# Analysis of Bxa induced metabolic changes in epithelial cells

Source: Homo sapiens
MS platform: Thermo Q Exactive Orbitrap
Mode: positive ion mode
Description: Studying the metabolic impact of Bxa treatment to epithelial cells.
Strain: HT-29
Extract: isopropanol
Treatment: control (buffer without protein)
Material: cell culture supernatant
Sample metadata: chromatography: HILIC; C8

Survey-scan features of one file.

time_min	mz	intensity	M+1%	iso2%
7.94	497.119	2.4e4	-	-
7.94	374.050	2.0e4	-	-
7.94	556.617	1.9e4	-	-
7.94	425.069	1.9e4	-	-
7.95	603.083	1.1e5	16	-
7.95	714.113	5.7e4	20	-
7.95	560.041	5.2e4	-	-
7.95	633.094	2.9e4	-	-
7.95	423.275	2.8e4	46	-
7.95	381.024	9.9e4	10	-
7.95	449.011	7.0e4	-	-
7.95	628.028	2.6e4	-	-
7.96	482.361	1.1e5	25	-
7.96	218.139	2.5e4	-	-
7.96	782.100	2.4e4	-	-
7.96	504.343	6.3e4	28	-
7.96	343.047	5.5e4	-	-
7.96	520.317	3.4e4	26	-
7.96	399.251	2.7e4	-	-
7.96	516.999	2.3e4	-	-
7.96	231.116	2.1e4	-	-
7.97	247.140	1.6e5	9	-
7.97	90.091	1.0e5	-	-
7.98	572.330	2.0e4	41	-
7.98	490.291	7.8e4	24	-
7.98	482.406	2.3e4	34	-
7.98	405.969	2.0e4	-	-
7.99	171.085	1.2e5	6	-
7.99	226.952	1.1e5	-	-
7.99	468.309	8.2e4	22	-
7.99	506.265	6.0e4	23	-
7.99	172.094	5.9e4	-	-
7.99	158.092	5.5e4	-	-
7.99	353.117	3.6e4	-	-
7.99	158.964	3.6e4	-	-
7.99	558.278	2.8e4	25	-
7.99	250.178	2.3e4	-	-
7.99	242.926	8.4e4	-	-
7.99	228.069	2.1e4	-	-
8.00	144.982	7.0e4	-	-
8.00	317.325	2.6e4	-	-
8.00	258.900	2.5e4	-	-
8.00	185.115	2.0e4	-	-
8.00	86.060	1.9e4	-	-
8.00	118.065	3.2e4	-	-
8.00	266.152	2.9e4	-	-
8.00	158.118	2.6e4	-	-
8.00	192.003	2.0e4	-	-
8.01	106.086	7.1e4	-	-
8.01	176.029	4.5e4	-	-
8.01	285.078	3.8e4	-	-
8.01	270.110	2.6e4	-	-
8.01	330.968	1.9e4	-	-
8.02	254.136	5.7e4	9	-
8.02	342.063	4.0e4	-	-
8.02	301.052	3.6e4	-	-
8.02	299.020	1.1e5	6	-
8.02	131.118	8.5e4	-	-
8.02	314.994	6.9e4	-	-
8.02	189.069	6.1e4	-	-
8.02	114.091	5.3e4	-	-
8.02	372.073	2.2e4	-	-
8.03	344.021	5.6e4	-	-
8.03	396.035	2.9e4	-	-
8.03	247.007	2.7e4	-	-
8.04	590.063	2.3e4	-	-
8.04	316.953	6.3e4	-	-
8.04	329.031	6.1e4	-	-
8.04	345.979	4.7e4	-	-
8.04	239.106	3.3e4	-	-
8.04	493.049	2.5e4	-	-
8.04	465.980	2.2e4	-	-
8.04	455.014	2.1e4	-	-
8.05	217.017	1.7e5	-	-
8.05	411.045	1.6e5	9	-
8.05	328.047	1.5e5	-	-
8.05	255.978	1.3e5	5	-
8.05	135.977	1.3e5	-	-
8.05	358.058	1.2e5	7	-
8.05	177.025	1.0e5	-	-
8.05	232.991	1.0e5	-	-
8.05	133.061	9.7e4	-	-
8.05	192.999	7.8e4	-	-
8.05	271.952	7.5e4	-	-
8.05	76.039	7.0e4	-	-
8.05	151.951	6.7e4	-	-
8.05	576.047	6.7e4	16	-
8.05	508.060	6.6e4	-	-
8.05	387.027	6.2e4	12	-
8.05	397.993	5.8e4	-	-
8.05	342.026	5.5e4	-	-
8.05	427.019	5.5e4	-	-
8.05	425.061	4.7e4	-	-
8.05	605.074	4.6e4	-	-
8.05	468.067	4.6e4	18	-
8.05	374.032	4.1e4	-	-
8.05	455.072	4.0e4	-	-
8.05	261.044	3.8e4	-	-
8.05	345.005	3.7e4	-	-
8.05	547.020	3.5e4	-	-
8.05	439.040	3.5e4	-	-
8.05	495.007	3.4e4	-	-
8.05	155.043	3.4e4	-	-
8.05	208.973	3.4e4	-	-
8.05	592.021	3.1e4	-	-
8.05	450.006	3.0e4	-	-
8.05	426.045	3.0e4	-	-
8.05	248.965	2.9e4	-	-
8.05	290.013	2.9e4	-	-
8.05	536.054	2.9e4	-	-
8.05	565.081	2.7e4	-	-
8.05	673.061	2.7e4	-	-
8.05	633.068	2.6e4	-	-
8.05	524.033	2.5e4	-	-
8.05	344.042	2.5e4	-	-
8.05	522.075	2.5e4	-	-
8.05	134.118	2.2e4	-	-
8.05	523.059	2.2e4	-	-
8.05	562.994	2.0e4	-	-
8.05	484.041	1.9e4	-	-
8.05	277.017	1.9e4	-	-
8.06	371.053	1.4e5	-	-
8.06	382.019	1.1e5	8	-
8.06	479.033	7.3e4	11	-
8.06	231.033	5.1e4	-	-
8.06	569.433	4.1e4	35	-
8.06	358.000	4.0e4	-	-
8.06	274.039	4.0e4	-	-
8.06	202.069	2.4e4	-	-
8.06	620.073	2.3e4	-	-
8.06	482.122	2.3e4	-	-
8.06	420.980	2.1e4	-	-
8.06	552.086	2.1e4	-	-
8.06	244.129	4.3e4	-	-
8.06	125.986	2.4e4	-	-
8.07	180.087	3.8e4	-	-
8.07	146.980	3.4e4	-	-
8.07	352.992	2.3e4	-	-
8.07	175.119	2.1e4	-	-
8.07	289.293	5.3e4	-	-
8.07	391.285	2.6e4	-	-
8.07	647.084	2.2e4	-	-
8.08	453.056	4.5e4	-	-
8.08	482.083	3.9e4	-	-
8.08	442.090	2.5e4	-	-
8.08	550.070	2.5e4	-	-
8.08	356.042	1.2e5	9	-
8.08	222.108	8.2e4	8	-
8.08	401.043	7.6e4	-	-
8.08	288.054	7.4e4	-	-
8.08	372.016	7.2e4	-	-
8.08	399.084	5.8e4	-	-
8.08	304.028	3.9e4	-	-
8.08	429.095	3.0e4	-	-
8.08	370.058	2.5e4	-	-
8.08	424.029	2.2e4	-	-
8.08	246.145	1.9e4	-	-
8.09	524.093	4.6e4	-	-
8.09	553.120	2.7e4	-	-
8.09	621.107	2.2e4	-	-
8.10	427.079	1.2e5	14	-
8.10	443.053	6.0e4	-	-
8.10	259.028	5.7e4	-	-
8.10	472.080	5.7e4	-	-
8.10	327.015	4.6e4	-	-
8.10	470.121	4.4e4	-	-
8.10	624.157	3.9e4	-	-
8.10	302.070	2.5e4	-	-
8.10	495.067	2.4e4	-	-
8.10	611.104	2.3e4	-	-
8.10	345.076	2.2e4	-	-
8.10	342.989	2.2e4	-	-
8.10	400.068	2.1e4	-	-
8.10	595.130	5.7e4	-	-
8.10	500.132	5.6e4	-	-
8.10	445.289	3.6e4	49	-
8.10	513.127	3.3e4	-	-
8.10	332.081	2.5e4	-	-
8.10	763.181	1.9e4	-	-
8.10	486.116	1.9e4	-	-
8.11	443.118	2.0e5	7	-
8.11	619.156	1.3e5	48	-
8.11	527.645	8.4e4	-	-
8.11	703.181	7.7e4	26	-
8.11	627.143	6.8e4	42	-
8.11	535.631	6.5e4	41	-
8.11	451.104	5.0e4	36	-
8.11	443.619	4.8e4	28	-
8.11	391.040	3.7e4	-	-
8.11	76.076	3.5e4	-	-
8.11	559.091	3.4e4	13	-
8.11	543.618	1.9e4	-	-
8.11	711.168	8.8e4	24	-
8.11	222.988	6.7e4	-	-
8.11	787.206	3.5e4	58	-
8.11	779.219	3.0e4	72	-
8.11	703.682	2.9e4	67	-
8.12	516.152	4.3e4	39	-
8.12	203.114	4.2e4	-	-
8.12	353.084	1.9e4	-	-
8.12	168.006	5.0e4	-	-
8.13	127.050	2.1e4	-	-
8.14	169.064	2.3e4	-	-
8.16	153.035	4.3e4	-	-
8.16	85.028	2.8e4	-	-
8.16	129.590	2.1e4	-	-
8.16	130.512	2.0e4	-	-
8.17	102.055	1.2e5	-	-
8.17	293.146	7.0e4	10	-
8.17	477.162	5.4e4	22	-
8.17	147.632	2.9e4	-	-
8.17	146.523	2.7e4	-	-
8.17	80.049	2.4e4	-	-
8.18	219.134	4.6e4	-	-
8.18	331.093	3.7e4	-	-
8.18	129.066	3.5e4	-	-
8.18	173.452	3.0e4	-	-
8.18	483.179	2.4e4	-	-
8.18	316.131	2.2e4	-	-
8.18	102.074	2.2e4	-	-
8.20	124.087	1.5e5	-	-
8.20	130.053	1.2e5	-	-
8.20	338.113	3.2e4	15	-
8.21	505.161	7.6e4	-	-
8.23	202.069	2.4e4	-	-
8.24	152.070	4.3e4	-	-
8.24	516.152	4.1e4	15	-
8.24	144.102	3.0e4	-	-
8.24	503.097	2.4e4	-	-
8.25	160.034	3.6e4	-	-
8.25	479.051	3.2e4	-	-
8.25	627.143	3.2e4	45	-
8.25	457.069	2.0e4	-	-
8.25	587.122	2.0e4	-	-
8.26	120.065	3.6e4	-	-
8.26	647.102	1.9e4	-	-
8.26	443.619	4.2e4	-	-
8.26	695.695	3.4e4	-	-
8.26	524.135	2.3e4	-	-
8.27	611.169	1.6e5	-	-
8.27	535.130	1.2e5	36	-
8.27	619.156	7.8e4	23	-
8.27	186.112	1.9e4	-	-
8.28	196.170	2.0e5	-	-
8.28	74.096	8.8e4	-	-
8.28	152.071	6.1e4	-	-
8.28	72.081	5.0e4	-	-
8.28	289.293	4.3e4	-	-
8.28	427.079	3.6e4	13	-
8.28	250.178	2.1e4	-	-
8.28	140.068	2.0e4	-	-
8.28	86.096	9.6e4	-	-
8.28	527.645	8.3e4	7	-
8.28	611.670	5.9e4	-	-
8.28	451.105	3.4e4	29	-
8.28	202.078	2.8e4	-	-
8.29	248.164	6.0e4	14	-
8.29	467.302	3.7e4	55	-
8.29	228.196	2.6e4	-	-
8.29	317.325	2.0e4	-	-
8.30	144.982	6.2e4	-	-
8.30	259.028	3.5e4	-	-
8.30	595.131	2.2e4	-	-
8.31	327.015	3.3e4	-	-
8.31	240.121	3.0e4	-	-
8.31	276.144	5.0e4	14	-
8.32	226.952	2.0e4	-	-
8.33	268.052	2.9e4	12	-
8.34	169.059	1.9e5	-	-
8.36	170.033	1.4e5	-	-
8.36	243.184	4.6e4	12	45
8.37	207.207	4.0e4	9	-
8.38	105.104	1.0e5	5	-
8.39	160.133	1.5e5	7	-
8.39	490.161	2.4e4	-	-
8.39	86.096	5.7e4	-	-
8.39	453.180	5.5e4	16	-
8.39	322.110	4.6e4	-	-
8.39	176.041	3.0e4	-	-
8.40	438.180	3.0e4	13	-
8.40	416.198	1.8e5	13	-
8.40	307.110	3.3e4	-	-
8.40	547.267	2.7e4	20	-
8.41	90.055	1.5e5	2	-
8.41	133.074	5.1e4	-	-
8.41	152.022	2.7e4	-	-
8.41	134.081	1.9e4	-	-
8.41	524.217	1.0e5	15	-
8.41	561.198	3.3e4	-	-
8.41	160.097	3.2e4	-	-
8.42	393.147	1.3e5	12	-
8.42	632.235	8.1e4	15	-
8.42	566.701	6.2e4	-	-
8.42	686.245	5.2e4	-	-
8.42	430.129	4.9e4	15	-
8.42	669.217	3.4e4	-	-
8.42	447.157	2.6e4	-	-
8.42	330.065	2.3e4	-	-
8.43	371.165	1.7e5	13	-
8.43	620.710	1.6e5	48	-
8.43	740.254	1.4e5	26	-
8.43	517.140	8.4e4	15	7
8.43	628.697	6.6e4	-	-
8.43	501.668	4.5e4	-	-
8.43	748.241	4.3e4	63	-
8.43	740.755	4.0e4	92	-
8.43	408.147	3.0e4	-	-
8.43	184.060	4.5e4	-	-
8.43	609.719	3.2e4	-	-
8.43	617.703	1.9e4	50	-
8.44	349.183	7.1e4	-	-
8.44	489.315	2.6e4	64	-
8.45	696.290	2.8e4	-	-
8.45	84.044	1.8e5	-	-
8.45	256.077	4.4e4	-	-
8.45	256.077	2.9e4	-	-
8.46	220.113	2.5e4	-	-
8.46	148.097	5.4e4	-	-
8.46	364.183	4.3e4	-	-
8.46	190.119	3.0e4	-	-
8.46	155.081	2.6e4	-	-
8.46	217.112	1.9e4	-	-
8.47	173.092	5.1e4	-	-
8.47	217.115	4.4e4	-	-
8.47	173.453	4.2e4	-	-
8.47	473.167	3.6e4	-	-
8.47	101.071	2.0e4	-	-
8.47	108.806	1.9e4	-	-
8.47	84.044	2.0e5	-	-
8.47	183.076	1.6e5	10	-
8.47	473.176	1.1e5	17	8
8.47	708.246	9.1e4	-	-
8.47	491.140	8.6e4	21	40
8.47	89.071	4.2e4	-	-
8.47	172.108	2.5e4	-	-
8.47	166.050	2.4e4	-	-
8.47	177.106	2.3e4	-	-
8.47	108.804	2.0e4	-	-
8.48	354.627	4.3e4	39	-
8.48	129.066	2.9e4	-	-
8.49	159.076	1.9e5	7	-
8.49	241.093	1.8e5	7	-
8.49	710.242	4.5e4	37	-
8.49	315.060	1.0e5	9	51
8.49	257.067	7.7e4	-	-
8.49	274.034	4.6e4	-	-
8.49	393.210	4.4e4	-	-
8.49	730.228	3.3e4	-	-
8.49	302.066	2.8e4	-	-
8.49	246.073	2.7e4	-	-
8.49	709.249	2.6e4	-	-
8.49	173.454	2.5e4	-	-
8.49	237.087	2.0e4	-	-
8.50	132.102	1.7e5	-	-
8.50	189.123	5.4e4	-	-
8.50	457.223	4.4e4	-	-
8.50	217.919	2.2e4	-	-
8.51	146.081	1.1e5	6	-
8.51	495.158	8.6e4	22	-
8.51	718.272	4.0e4	-	-
8.51	415.192	3.2e4	19	-
8.51	513.122	2.9e4	-	-
8.52	175.108	1.4e5	7	-
8.52	198.085	7.0e4	-	-
8.52	414.196	2.8e4	-	-
8.52	197.090	1.1e5	8	-
8.52	617.702	5.3e4	42	-
8.52	609.719	4.8e4	-	-
8.52	737.247	3.9e4	51	-
8.52	213.064	2.2e4	-	-
8.53	184.986	1.8e5	-	-
8.53	139.988	1.2e5	-	-
8.53	501.668	1.0e5	-	-
8.53	517.140	8.9e4	20	-
8.53	628.697	8.4e4	56	-
8.53	278.052	8.2e4	8	6
8.53	740.756	8.0e4	66	-
8.53	509.153	6.0e4	42	-
8.53	381.622	4.8e4	26	-
8.53	169.058	4.7e4	-	-
8.53	748.242	4.6e4	79	-
8.53	170.092	2.7e4	-	-
8.53	498.158	2.4e4	-	-
8.53	756.228	2.3e4	34	-
8.53	86.096	8.2e4	-	-
8.54	430.129	3.4e4	-	-
8.54	330.065	3.3e4	-	-
8.54	585.192	1.9e4	63	-
8.55	154.059	3.8e4	-	-
8.55	163.123	3.2e4	-	-
8.56	86.096	9.0e4	7	-
8.56	137.071	6.1e4	9	-
8.56	136.048	3.2e4	-	-
8.57	216.063	4.0e4	-	-
8.57	218.138	2.7e4	-	-
8.57	353.117	3.0e4	-	-
8.57	298.101	2.9e4	-	-
8.58	228.098	5.2e4	13	-
8.58	250.178	4.5e4	14	-
8.58	140.068	3.6e4	-	-
